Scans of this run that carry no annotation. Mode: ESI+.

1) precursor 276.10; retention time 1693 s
164.0381 : 56
174.0732 : 70
175.9392 : 65
182.1160 : 57
186.0421 : 51
188.1679 : 53
189.0645 : 82
190.1285 : 102
191.0504 : 56
192.1428 : 49
202.1118 : 139
203.1626 : 138
204.1857 : 76
205.0647 : 51
206.0579 : 127
212.1662 : 65
215.0928 : 66
216.0282 : 159
217.0748 : 199
218.2137 : 60
219.0378 : 54
220.1228 : 98
229.1427 : 62
230.0982 : 212
231.1140 : 91
232.0113 : 192
233.1530 : 149
234.1458 : 177
244.1727 : 131
245.2272 : 81
246.2090 : 124
247.0484 : 104
248.2163 : 229
257.1701 : 173
258.1348 : 1000
259.1609 : 178

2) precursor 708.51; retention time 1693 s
359.2711 : 21
380.3894 : 22
388.1729 : 21
486.2267 : 24
562.1940 : 36
607.3161 : 168
628.1041 : 26
648.3816 : 27
649.6376 : 26
662.3430 : 55
663.2410 : 1000
663.8466 : 21
664.4153 : 36
665.2942 : 39
672.2609 : 30
690.2590 : 147
691.1976 : 96

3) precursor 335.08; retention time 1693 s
162.0977 : 57
189.1076 : 40
220.1010 : 49
222.1901 : 40
236.2576 : 70
246.2119 : 43
249.2495 : 41
252.1744 : 56
255.2412 : 39
259.0649 : 47
261.0245 : 71
262.2512 : 76
263.1784 : 48
273.1834 : 53
274.2938 : 81
275.2419 : 110
276.1127 : 168
277.2440 : 57
288.3492 : 46
289.1514 : 163
290.1421 : 100
291.0234 : 144
292.2434 : 124
293.1773 : 126
298.1681 : 56
299.3285 : 72
302.2983 : 41
303.2646 : 83
306.1964 : 41
307.1454 : 168
308.2538 : 41
316.1879 : 391
317.1434 : 1000
318.2328 : 247
320.2012 : 49
326.0225 : 93

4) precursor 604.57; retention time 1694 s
258.2615 : 102
264.9531 : 94
375.0944 : 93
401.3102 : 127
403.1124 : 92
428.2468 : 121
431.5125 : 177
444.2907 : 219
448.3108 : 176
458.0775 : 254
461.0721 : 142
473.3600 : 100
477.3087 : 141
478.1019 : 98
485.2592 : 188
501.3183 : 112
504.1373 : 176
531.2468 : 120
534.3272 : 130
543.3777 : 204
544.3060 : 119
545.2308 : 151
552.2091 : 126
556.6379 : 143
558.3657 : 217
559.4210 : 102
560.0292 : 129
560.6762 : 121
561.2999 : 356
563.1077 : 128
572.3698 : 132
573.3787 : 243
575.2695 : 105
577.1505 : 231
586.0443 : 1000
587.2056 : 894

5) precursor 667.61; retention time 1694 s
347.1903 : 171
385.4035 : 89
404.3226 : 117
405.0675 : 95
445.4699 : 97
450.9217 : 68
475.2885 : 106
479.3562 : 97
480.4392 : 98
493.4301 : 81
506.6715 : 77
519.4963 : 80
521.4119 : 89
523.3071 : 75
539.3860 : 178
549.2271 : 71
550.1255 : 103
552.1758 : 104
579.3617 : 121
603.2460 : 111
605.2896 : 107
607.3743 : 165
608.5319 : 70
611.2502 : 102
621.6955 : 92
622.3605 : 121
623.5227 : 219
624.3256 : 408
625.2408 : 119
626.5335 : 119
631.4816 : 220
632.2849 : 117
639.1462 : 70
640.3821 : 145
649.2334 : 1000
650.3398 : 499

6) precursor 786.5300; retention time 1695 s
286.3087 : 61
289.1613 : 84
320.2343 : 76
367.3324 : 64
407.1917 : 58
408.0888 : 66
417.1099 : 77
429.3876 : 84
438.3014 : 55
454.2986 : 51
462.2654 : 50
463.8792 : 78
469.2418 : 74
472.3046 : 60
474.0034 : 49
479.3801 : 67
491.5627 : 67
502.1995 : 57
544.9545 : 75
557.1848 : 50
575.4287 : 96
594.0267 : 102
596.3414 : 52
607.5438 : 226
633.2129 : 75
663.3488 : 1000
666.4163 : 51
701.2674 : 59
727.5848 : 73
728.7128 : 171
741.5078 : 91
743.4183 : 68
758.5881 : 177
768.1522 : 153
768.6731 : 158
769.4617 : 109

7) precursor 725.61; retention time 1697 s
296.1250 : 118
317.1513 : 99
330.2751 : 103
333.3048 : 80
344.1598 : 133
375.0559 : 94
391.3884 : 181
408.4155 : 91
422.1430 : 107
424.5178 : 87
429.4474 : 137
431.0644 : 1000
432.1719 : 119
436.4528 : 99
449.1620 : 99
472.1175 : 161
473.1439 : 133
493.5337 : 92
496.2869 : 90
498.1657 : 94
502.4087 : 115
529.3101 : 82
537.3380 : 100
582.5408 : 137
588.6918 : 135
597.4507 : 156
625.8928 : 101
664.5317 : 142
665.2256 : 139
667.2368 : 151
682.3410 : 102
682.9250 : 111
690.1658 : 93
697.5034 : 122
707.3880 : 259
708.3896 : 199

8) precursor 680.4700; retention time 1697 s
295.1609 : 120
331.1339 : 113
337.2945 : 105
355.9606 : 75
360.0728 : 113
361.2358 : 75
383.2356 : 126
411.1180 : 97
426.4171 : 82
447.0972 : 184
449.2478 : 85
465.5109 : 84
468.3051 : 108
473.1758 : 100
493.1718 : 84
504.4236 : 191
511.2489 : 84
518.5884 : 80
519.3574 : 104
520.9745 : 171
534.1962 : 124
552.3039 : 156
563.3041 : 74
604.1749 : 91
619.4401 : 78
621.4165 : 226
634.4000 : 121
635.1310 : 147
636.1569 : 446
637.1954 : 174
643.9006 : 90
652.3077 : 89
653.0590 : 76
661.2036 : 102
662.2239 : 1000
663.1235 : 607

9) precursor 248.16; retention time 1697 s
97.8598 : 28
109.9998 : 28
123.9455 : 29
137.1369 : 38
138.0560 : 33
147.9233 : 43
161.9779 : 82
164.1911 : 50
166.1234 : 41
171.9592 : 28
174.0638 : 51
175.0774 : 58
176.1144 : 95
178.0412 : 111
179.0316 : 60
179.9850 : 62
186.2131 : 39
188.0121 : 141
189.0262 : 155
190.1753 : 82
192.1446 : 119
202.0981 : 266
203.2014 : 91
204.0467 : 102
206.0923 : 268
207.0014 : 62
212.0194 : 88
216.1634 : 69
218.1251 : 84
219.2678 : 36
220.1216 : 260
229.2912 : 44
230.0978 : 1000
231.1276 : 339
231.9615 : 35
233.0797 : 90

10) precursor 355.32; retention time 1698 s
295.2082 : 88
296.1330 : 76
309.1447 : 24
310.0594 : 32
311.0836 : 44
312.2164 : 30
313.1559 : 1000
314.1743 : 943
327.1585 : 33
331.0707 : 187
331.9801 : 244
337.1042 : 115
338.1064 : 83
339.1060 : 21

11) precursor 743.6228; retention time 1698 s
313.2397 : 84
322.2658 : 135
325.3399 : 134
332.9868 : 109
377.3860 : 122
385.2018 : 160
405.2018 : 100
489.1857 : 164
511.3720 : 111
516.9199 : 89
523.2549 : 189
540.4161 : 96
563.4253 : 82
566.1285 : 131
567.4921 : 145
569.2802 : 109
599.2787 : 122
615.1674 : 111
623.3229 : 113
630.4480 : 117
641.2656 : 127
647.0470 : 82
655.4780 : 97
671.3766 : 80
674.9526 : 137
683.4625 : 328
684.9584 : 150
685.6041 : 101
697.6088 : 234
698.7551 : 146
700.4552 : 97
716.4579 : 87
725.1850 : 1000
725.7538 : 470
726.3267 : 234
727.4842 : 92

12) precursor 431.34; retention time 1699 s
227.0066 : 36
238.0995 : 22
250.8608 : 31
258.7112 : 30
276.2581 : 27
302.1207 : 29
303.3223 : 22
306.2481 : 36
322.1782 : 25
328.2629 : 41
330.3383 : 42
333.1890 : 23
349.3377 : 35
358.1661 : 27
359.0039 : 32
360.1330 : 32
362.8098 : 40
367.2872 : 24
369.1486 : 55
370.1184 : 36
371.0559 : 42
372.1632 : 111
373.2315 : 66
376.1377 : 25
385.2255 : 74
386.1543 : 28
387.1469 : 168
388.1092 : 93
389.1496 : 87
390.1703 : 33
395.0822 : 57
403.1748 : 115
404.2136 : 55
413.1871 : 1000
414.2742 : 266
415.4007 : 34

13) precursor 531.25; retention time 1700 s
237.0595 : 27
331.0315 : 33
345.2940 : 41
364.2254 : 33
371.1519 : 35
372.3787 : 31
385.2214 : 47
386.3345 : 26
403.4152 : 32
411.3334 : 1000
412.4439 : 263
427.3029 : 29
432.2534 : 26
443.4474 : 38
444.4046 : 38
445.2048 : 38
451.3155 : 280
452.2811 : 78
460.4036 : 26
463.1573 : 39
471.2473 : 70
473.3933 : 63
482.2619 : 28
485.0764 : 77
486.0916 : 83
487.1971 : 172
488.3376 : 43
489.2985 : 44
495.3098 : 75
499.2973 : 54
502.3120 : 41
503.3166 : 73
504.2465 : 43
512.2548 : 105
513.2414 : 424
514.3387 : 130

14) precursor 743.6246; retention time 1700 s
357.3605 : 191
361.3804 : 211
374.2532 : 208
383.3286 : 134
397.4508 : 146
405.2920 : 160
430.2805 : 215
434.9785 : 140
448.0692 : 189
456.2431 : 147
467.1883 : 224
479.3299 : 160
484.2307 : 233
489.4895 : 279
492.1453 : 191
525.4063 : 149
554.5850 : 135
560.2894 : 153
573.0208 : 145
579.1718 : 175
583.4329 : 133
584.2969 : 261
588.9399 : 219
612.0839 : 387
616.4343 : 235
617.4308 : 178
646.5375 : 163
683.2916 : 239
684.4281 : 247
685.3864 : 306
687.5791 : 151
697.8946 : 253
700.4536 : 529
701.3196 : 181
726.4138 : 1000
727.2278 : 840

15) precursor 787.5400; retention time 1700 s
272.0725 : 114
283.3127 : 124
342.3847 : 219
361.3245 : 112
373.3750 : 193
383.1794 : 197
387.4181 : 177
437.3658 : 135
447.2526 : 174
450.2702 : 174
453.2299 : 153
455.2112 : 156
463.3077 : 217
496.4411 : 142
499.4213 : 127
507.3737 : 127
553.5775 : 139
569.3586 : 142
589.3917 : 134
608.2729 : 163
659.3141 : 679
663.3848 : 310
664.3677 : 1000
667.2978 : 269
672.4480 : 138
674.2523 : 108
707.2872 : 177
711.1161 : 303
719.3104 : 240
727.5220 : 244
741.1191 : 275
743.2690 : 245
751.0118 : 175
759.4103 : 248
769.3589 : 607
773.1833 : 125

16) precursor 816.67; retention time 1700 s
258.2799 : 171
313.1545 : 187
355.1767 : 172
398.0964 : 216
415.0967 : 171
434.2190 : 327
436.2581 : 211
452.3938 : 388
467.3123 : 217
471.3458 : 292
476.3914 : 163
477.2115 : 195
478.1172 : 279
482.1332 : 292
483.0721 : 168
513.2263 : 158
514.1964 : 270
526.3139 : 202
529.4111 : 245
547.1358 : 194
596.5311 : 247
607.2808 : 202
624.9339 : 169
642.4856 : 232
652.6575 : 218
686.7552 : 194
688.3232 : 280
696.6635 : 234
726.3514 : 298
758.3669 : 872
772.4800 : 743
778.1766 : 177
787.8872 : 225
797.9724 : 222
798.7725 : 1000
799.3391 : 704

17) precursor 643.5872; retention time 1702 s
328.3214 : 52
343.2708 : 82
382.3079 : 52
383.2687 : 65
395.1892 : 115
402.0579 : 71
409.1921 : 93
432.5098 : 55
437.9364 : 57
461.2596 : 156
468.3067 : 76
469.2679 : 83
473.3975 : 54
498.0113 : 67
505.1198 : 80
512.3065 : 107
546.3200 : 60
558.3062 : 62
560.9542 : 86
571.2333 : 72
575.1351 : 59
579.3207 : 51
581.4182 : 118
583.3022 : 65
584.3264 : 156
585.2505 : 78
597.2309 : 150
599.3676 : 186
600.0500 : 51
601.3969 : 87
607.3869 : 65
608.5294 : 91
615.3851 : 187
625.2901 : 1000
626.2483 : 328
626.8972 : 67

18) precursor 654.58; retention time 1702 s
201.2487 : 121
304.3338 : 101
319.3555 : 98
322.0248 : 93
323.3618 : 255
328.2730 : 98
349.3107 : 98
383.3306 : 348
384.2287 : 97
389.2170 : 128
401.3530 : 136
462.0760 : 137
480.1106 : 99
493.1997 : 103
510.6992 : 94
526.1722 : 110
527.3779 : 224
556.1106 : 127
570.4069 : 138
580.0732 : 105
585.5858 : 99
594.3194 : 110
595.2901 : 113
596.3022 : 166
597.0887 : 249
607.9500 : 124
609.2870 : 128
610.6489 : 139
611.2825 : 407
612.2704 : 142
617.9658 : 130
618.4813 : 255
627.3395 : 152
636.3230 : 1000
637.3484 : 470
652.8523 : 85

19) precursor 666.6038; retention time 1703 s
283.3291 : 109
306.1641 : 83
309.1634 : 86
391.0799 : 93
394.2742 : 81
395.9557 : 149
403.1057 : 89
404.2593 : 97
491.1633 : 207
493.3846 : 99
507.1645 : 98
534.1499 : 88
544.2428 : 125
566.1523 : 88
593.2572 : 80
600.0214 : 184
602.2791 : 325
603.4228 : 81
605.1909 : 202
607.0304 : 141
607.5350 : 131
608.2307 : 117
609.2461 : 128
610.2294 : 668
619.9692 : 152
621.4078 : 172
622.6071 : 116
623.3138 : 510
624.2535 : 81
625.2410 : 128
630.2542 : 294
634.0385 : 128
639.4215 : 229
644.0596 : 162
648.3159 : 1000
649.3903 : 657

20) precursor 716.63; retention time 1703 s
315.3118 : 94
317.1367 : 184
363.3344 : 137
372.2386 : 122
383.3222 : 141
398.1928 : 89
438.2750 : 94
457.3337 : 132
463.4862 : 96
468.4232 : 152
497.3589 : 87
530.2261 : 83
540.2452 : 91
550.9352 : 82
563.6549 : 130
571.5601 : 117
588.5186 : 89
589.2692 : 284
595.3577 : 101
596.3118 : 93
599.0990 : 130
635.4633 : 89
640.1910 : 119
647.1638 : 150
647.8506 : 103
654.0891 : 116
655.0161 : 147
658.5458 : 221
669.7054 : 94
670.2592 : 265
672.3733 : 279
673.3138 : 82
680.4583 : 109
688.3416 : 158
698.3078 : 1000
699.2507 : 311

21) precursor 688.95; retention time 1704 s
267.2997 : 139
301.2717 : 156
335.3792 : 172
341.9965 : 302
358.0601 : 214
382.3681 : 126
395.0969 : 110
417.0759 : 99
445.8058 : 119
456.5420 : 98
457.3274 : 192
460.2969 : 159
485.2227 : 239
486.4019 : 165
499.3764 : 102
501.3455 : 106
513.4542 : 99
561.2926 : 168
575.5580 : 268
579.4517 : 107
581.4317 : 125
586.2878 : 140
602.8596 : 231
608.2299 : 113
615.1073 : 147
619.5855 : 111
620.2262 : 277
621.1992 : 103
643.6457 : 170
644.3670 : 137
645.3332 : 269
652.0193 : 260
652.8655 : 178
659.6218 : 101
670.1921 : 796
671.1895 : 1000

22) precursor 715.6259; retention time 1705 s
218.9679 : 214
343.1174 : 285
356.0819 : 190
359.9913 : 168
361.1862 : 159
367.2556 : 272
373.1129 : 154
406.4875 : 237
410.3822 : 214
413.2427 : 208
422.3238 : 153
481.3871 : 175
483.7010 : 259
488.2117 : 164
490.1546 : 315
512.0526 : 161
516.1548 : 200
519.8063 : 161
525.2065 : 291
545.4733 : 244
566.0519 : 153
588.2155 : 249
590.4593 : 186
595.3107 : 613
644.2138 : 203
651.6487 : 152
657.1611 : 240
671.4281 : 563
679.1447 : 356
685.6636 : 163
687.5310 : 198
688.2962 : 270
696.9102 : 360
697.5037 : 1000
698.1320 : 832
698.8328 : 202

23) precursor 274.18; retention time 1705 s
161.1203 : 45
162.1142 : 71
173.0590 : 54
174.1646 : 96
175.1313 : 58
176.1517 : 68
186.1101 : 80
187.1404 : 43
188.1187 : 92
190.0574 : 53
192.0915 : 47
200.1334 : 76
201.0925 : 49
202.1441 : 89
203.2618 : 89
204.1685 : 133
212.0016 : 43
214.1578 : 274
215.0328 : 235
217.1926 : 56
218.0945 : 89
228.2096 : 139
229.1706 : 195
230.2184 : 220
231.1324 : 218
232.1583 : 289
233.0178 : 58
238.0124 : 53
242.1212 : 105
244.2548 : 145
245.2023 : 102
246.1206 : 346
256.1192 : 1000
257.0574 : 376
259.1577 : 167
260.7411 : 42

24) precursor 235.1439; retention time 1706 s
123.0857 : 25
124.9848 : 30
134.9360 : 31
139.1479 : 25
141.8684 : 24
147.0445 : 27
149.0547 : 32
150.0688 : 86
161.9593 : 68
163.0468 : 446
164.1657 : 42
165.1297 : 89
166.0015 : 29
166.7942 : 26
174.1401 : 30
175.2134 : 70
176.0900 : 105
177.0441 : 147
178.1468 : 51
179.0474 : 192
189.0091 : 124
190.0644 : 157
191.0965 : 193
192.1026 : 137
193.1188 : 174
194.2025 : 76
204.1562 : 42
205.0857 : 148
206.0557 : 27
207.2219 : 215
208.1520 : 34
217.0779 : 1000
218.0712 : 266
220.1476 : 60
223.8580 : 24
226.2048 : 48

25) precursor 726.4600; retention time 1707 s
238.9491 : 87
257.1798 : 66
314.0244 : 80
348.0411 : 108
359.1406 : 79
364.8401 : 67
366.9801 : 112
377.2235 : 113
382.3254 : 127
393.7526 : 69
406.1154 : 108
408.4384 : 111
423.0660 : 94
425.4796 : 67
431.0829 : 1000
432.1465 : 364
433.3535 : 119
442.3977 : 77
445.4259 : 64
447.2166 : 114
448.3720 : 120
449.4510 : 162
450.2484 : 94
473.1451 : 194
563.8222 : 67
623.2522 : 73
646.4598 : 75
666.5922 : 64
680.1320 : 105
682.1290 : 119
683.2058 : 203
698.1854 : 76
701.1270 : 118
708.2819 : 740
708.9343 : 176
724.8378 : 66

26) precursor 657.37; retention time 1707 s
253.1561 : 22
258.8380 : 19
304.1888 : 14
330.9367 : 18
350.3112 : 13
372.1811 : 14
379.2639 : 25
383.8910 : 20
403.4754 : 14
413.3087 : 14
433.4249 : 21
484.1984 : 15
490.1566 : 14
497.2637 : 29
501.3283 : 16
503.5161 : 20
506.2795 : 22
520.8088 : 16
525.6903 : 21
529.4617 : 18
568.3195 : 20
572.3614 : 35
582.3618 : 14
584.0104 : 30
596.2209 : 21
597.2670 : 39
598.4157 : 21
612.2744 : 17
613.2714 : 64
614.3469 : 32
629.3399 : 44
630.3594 : 33
638.6282 : 23
639.3110 : 198
640.4127 : 110
657.3712 : 1000

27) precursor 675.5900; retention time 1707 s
315.2079 : 85
317.0531 : 97
333.1031 : 108
334.2902 : 98
340.9905 : 114
344.2917 : 98
386.7348 : 132
393.2711 : 81
405.2057 : 142
422.1894 : 87
439.4197 : 149
443.2599 : 203
481.4017 : 89
503.4093 : 284
511.1889 : 81
523.2037 : 80
547.1468 : 161
548.5040 : 97
571.3668 : 264
578.3129 : 156
588.3889 : 84
589.0740 : 102
596.2406 : 79
613.3291 : 176
615.2900 : 106
616.2444 : 264
629.4199 : 338
631.2798 : 521
632.1429 : 195
637.3371 : 142
639.3262 : 100
640.2974 : 138
647.4757 : 167
657.3755 : 1000
658.4317 : 768
659.3940 : 151

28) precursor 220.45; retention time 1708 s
120.8487 : 50
122.0607 : 67
134.1695 : 115
136.0951 : 122
137.0514 : 72
137.9495 : 103
148.0507 : 146
150.0561 : 165
152.0385 : 138
153.0384 : 51
159.9072 : 223
160.9628 : 172
162.0170 : 174
163.0835 : 130
164.0737 : 181
165.0357 : 125
172.0928 : 47
174.0143 : 130
175.1413 : 97
176.0557 : 166
177.0562 : 305
177.9962 : 277
179.2281 : 225
185.2360 : 47
187.9509 : 83
189.0586 : 111
190.1059 : 246
191.0880 : 183
192.0762 : 420
193.0622 : 196
202.1165 : 884
203.0606 : 1000
204.1714 : 448
205.0850 : 281
206.2474 : 80
211.2310 : 66

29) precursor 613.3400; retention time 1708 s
273.1826 : 103
304.3643 : 70
307.1716 : 99
402.1916 : 91
417.2105 : 88
453.0275 : 75
454.3620 : 75
469.0063 : 102
473.3935 : 67
482.3789 : 83
483.4447 : 81
485.4024 : 144
486.2215 : 76
497.6068 : 74
516.5328 : 79
523.4506 : 169
527.2291 : 69
541.4688 : 68
545.2253 : 71
552.3053 : 75
554.3137 : 142
555.4965 : 113
566.3116 : 76
567.6055 : 68
569.4333 : 287
570.3732 : 232
577.2056 : 148
581.3309 : 114
582.6708 : 128
584.1768 : 109
585.2891 : 201
586.1383 : 224
594.3224 : 141
595.2772 : 1000
595.8738 : 264
596.5186 : 378

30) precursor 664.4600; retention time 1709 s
495.2108 : 28
496.2039 : 39
519.4637 : 25
539.2526 : 22
551.1495 : 77
551.7183 : 53
552.2361 : 445
605.0424 : 30
607.2846 : 415
608.2231 : 1000
619.3848 : 25
620.3914 : 63
629.3137 : 21
645.7053 : 22
646.4145 : 77
647.0945 : 50

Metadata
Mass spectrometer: 7T LTQ FT Ultra, Thermo Fisher Scientific
Method: reverse phase LC, positive ESI, FT-ICR
Run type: pooled QC
Title: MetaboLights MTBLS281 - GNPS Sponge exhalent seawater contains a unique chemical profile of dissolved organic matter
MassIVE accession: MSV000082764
